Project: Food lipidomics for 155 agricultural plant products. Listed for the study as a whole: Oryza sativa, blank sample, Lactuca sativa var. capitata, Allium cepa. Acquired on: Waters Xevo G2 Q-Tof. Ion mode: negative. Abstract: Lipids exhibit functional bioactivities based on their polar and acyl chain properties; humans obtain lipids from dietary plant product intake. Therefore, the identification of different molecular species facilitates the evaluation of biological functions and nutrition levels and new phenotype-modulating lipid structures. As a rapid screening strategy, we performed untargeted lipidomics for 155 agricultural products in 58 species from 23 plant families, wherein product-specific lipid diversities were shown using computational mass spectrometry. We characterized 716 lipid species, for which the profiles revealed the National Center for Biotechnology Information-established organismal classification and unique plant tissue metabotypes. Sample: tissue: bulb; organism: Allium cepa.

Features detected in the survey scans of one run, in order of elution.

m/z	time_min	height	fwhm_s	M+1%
134.866	13.00	3.2e2	3	-
106.043	13.00	2.9e2	2	-
180.922	13.01	3.4e2	3	-
304.910	13.01	5.3e2	4	-
697.468	13.01	2.7e2	3	-
172.869	13.01	2.1e2	4	-
169.874	13.02	3.4e2	2	-
167.879	13.02	2.1e2	2	-
671.462	13.03	5.6e2	2	-
134.864	13.03	2.0e2	4	-
304.918	13.03	5.4e2	3	-
132.871	13.03	3.1e2	2	-
180.899	13.03	1.9e2	1	-
146.939	13.04	2.5e2	2	-
142.883	13.04	1.9e2	2	-
107.026	13.04	2.1e2	3	-
221.844	13.04	2.0e2	2	-
304.913	13.06	4.6e2	4	-
318.927	13.06	2.9e2	2	-
123.057	13.06	3.2e2	4	-
322.717	13.07	5.1e2	5	-
219.843	13.07	4.6e2	4	-
106.039	13.07	3.1e2	3	-
130.964	13.07	5.2e2	3	-
160.845	13.07	3.5e2	2	-
206.976	13.07	3.1e2	1	-
146.963	13.07	2.8e2	1	-
323.989	13.07	2.4e2	2	-
189.856	13.07	1.9e2	4	-
320.719	13.08	3.7e2	3	-
144.882	13.08	2.5e2	2	-
256.953	13.08	1.7e2	3	-
134.866	13.08	5.3e2	2	-
132.866	13.08	4.3e2	3	-
691.433	13.08	2.9e2	2	-
130.968	13.09	2.8e2	3	-
276.740	13.10	2.4e2	4	-
188.974	13.10	2.3e2	1	-
169.871	13.10	3.1e2	2	-
210.945	13.11	4.0e2	2	-
162.837	13.12	4.4e2	2	-
320.714	13.12	5.4e2	7	-
278.738	13.12	3.0e2	3	-
123.059	13.12	1.8e2	2	-
187.859	13.13	2.7e2	2	-
143.866	13.13	2.0e2	2	-
144.878	13.14	3.9e2	1	-
146.967	13.14	3.9e2	3	-
136.863	13.15	3.3e2	2	-
137.006	13.15	2.3e2	2	-
203.941	13.15	1.8e2	2	-
672.465	13.15	1.8e2	1	-
187.862	13.15	1.7e2	4	-
669.434	13.16	4.0e2	2	-
206.971	13.16	2.3e2	2	-
261.889	13.17	2.2e2	2	-
162.840	13.17	3.3e2	4	-
127.049	13.17	1.8e2	2	-
669.439	13.18	3.3e2	2	-
137.010	13.18	2.2e2	2	-
106.043	13.19	2.8e2	3	-
144.881	13.19	2.9e2	2	-
174.958	13.20	5.8e2	2	-
166.908	13.20	2.9e2	2	-
164.835	13.21	1.8e2	2	-
210.898	13.21	3.1e2	3	-
276.739	13.21	2.2e2	4	-
188.971	13.22	2.2e2	2	-
124.052	13.22	2.3e2	4	-
320.712	13.22	4.5e2	2	-
168.905	13.24	2.3e2	1	-
102.952	13.24	1.8e2	2	-
203.940	13.24	4.0e2	1	-
136.862	13.24	3.9e2	3	-
276.740	13.24	2.2e2	4	-
134.038	13.24	2.0e2	2	-
274.736	13.25	4.4e2	1	-
123.057	13.25	2.0e2	3	-
162.841	13.25	3.5e2	2	-
341.049	13.26	2.0e2	2	-
174.956	13.26	6.2e2	1	-
228.979	13.26	3.0e2	5	-
184.916	13.27	2.5e2	2	-
106.041	13.27	2.2e2	8	-
274.735	13.28	4.4e2	2	-
166.908	13.28	2.1e2	3	-
107.027	13.29	2.5e2	1	-
205.942	13.29	1.9e2	2	-
144.883	13.29	4.0e2	2	-
187.861	13.29	1.9e2	2	-
669.454	13.30	2.4e2	2	-
142.881	13.30	2.3e2	2	-
324.710	13.30	1.9e2	3	-
230.975	13.31	2.0e2	2	-
162.838	13.31	2.5e2	3	-
159.890	13.32	1.9e2	2	-
210.947	13.33	5.7e2	5	-
112.998	13.33	2.1e2	1	-
144.878	13.33	1.7e2	2	-
174.952	13.34	5.6e2	3	-
278.740	13.34	3.0e2	2	-
168.904	13.34	2.7e2	2	-
280.816	13.34	1.7e2	2	-
236.756	13.34	1.8e2	1	-
206.975	13.35	3.0e2	2	-
219.849	13.36	2.0e2	3	-
252.995	13.36	2.4e2	2	-
234.757	13.37	2.7e2	2	-
320.711	13.37	2.6e2	4	-
322.715	13.37	4.0e2	4	-
210.896	13.38	2.5e2	4	-
184.921	13.38	3.3e2	3	-
203.939	13.38	2.9e2	3	-
130.045	13.38	1.9e2	4	-
136.862	13.39	5.2e2	2	-
274.739	13.39	2.5e2	2	-
187.859	13.39	2.3e2	5	-
137.010	13.39	3.2e2	3	-
234.762	13.40	4.4e2	5	-
168.904	13.40	1.8e2	2	-
278.735	13.41	6.2e2	2	-
174.953	13.42	4.3e2	3	-
184.916	13.42	2.3e2	2	-
174.958	13.42	4.1e2	4	-
320.718	13.42	3.9e2	7	-
256.957	13.43	5.1e2	2	-
106.039	13.43	3.5e2	2	-
206.970	13.43	3.2e2	2	-
137.007	13.43	3.6e2	1	-
144.880	13.44	3.0e2	1	-
187.862	13.44	2.7e2	2	-
669.452	13.44	2.1e2	2	-
146.963	13.44	1.7e2	2	-
232.764	13.45	5.8e2	5	-
341.043	13.45	4.7e2	3	-
219.844	13.45	2.4e2	2	-
256.954	13.45	2.2e2	2	-
280.827	13.45	2.1e2	2	-
125.899	13.47	1.9e2	2	-
252.993	13.47	1.7e2	5	-
278.740	13.47	4.2e2	3	-
189.857	13.47	2.1e2	2	-
144.880	13.47	1.8e2	1	-
146.939	13.47	2.8e2	2	-
142.883	13.49	2.9e2	2	-
138.859	13.49	2.0e2	3	-
228.977	13.49	2.5e2	3	-
322.718	13.51	4.5e2	2	-
203.943	13.51	2.1e2	1	-
123.054	13.51	4.1e2	2	-
178.980	13.51	3.8e2	2	-
276.740	13.51	3.4e2	5	-
210.897	13.51	2.6e2	2	-
256.958	13.52	2.3e2	2	-
206.974	13.52	2.9e2	4	-
106.039	13.52	2.9e2	3	-
160.842	13.53	6.2e2	1	-
219.843	13.53	2.4e2	1	-
203.933	13.53	1.7e2	2	-
184.918	13.54	3.9e2	1	-
278.737	13.54	2.6e2	4	-
228.975	13.55	3.5e2	2	-
236.764	13.55	1.7e2	1	-
166.909	13.55	3.7e2	4	-
137.011	13.55	1.9e2	3	-
274.744	13.55	1.9e2	10	-
136.048	13.56	1.7e2	2	-
144.882	13.57	2.9e2	1	-
219.847	13.57	4.4e2	2	-
322.719	13.59	3.2e2	4	-
234.766	13.59	2.2e2	3	-
162.835	13.59	3.9e2	2	-
256.953	13.59	3.1e2	1	-
162.840	13.59	3.4e2	2	-
219.844	13.60	6.0e2	3	-
322.710	13.60	3.8e2	3	-
669.450	13.60	1.9e2	2	-
178.975	13.60	1.7e2	1	-
189.857	13.61	2.2e2	1	-
174.959	13.61	3.3e2	2	-
228.975	13.62	3.3e2	1	-
197.809	13.62	2.0e2	4	-
178.980	13.62	3.0e2	2	-
223.795	13.62	2.0e2	2	-
162.837	13.62	3.8e2	2	-
187.859	13.62	3.4e2	1	-
230.761	13.62	2.9e2	3	-
206.970	13.63	3.8e2	2	-
124.052	13.63	1.7e2	1	-
137.007	13.64	3.0e2	3	-
221.843	13.64	3.0e2	5	-
324.717	13.64	2.0e2	3	-
278.738	13.65	2.8e2	4	-
295.042	13.66	2.1e2	2	-
276.742	13.67	3.3e2	2	-
221.840	13.67	2.2e2	2	-
142.885	13.67	2.0e2	4	-
197.810	13.67	1.8e2	1	-
669.449	13.68	2.2e2	3	-
136.051	13.68	2.6e2	2	-
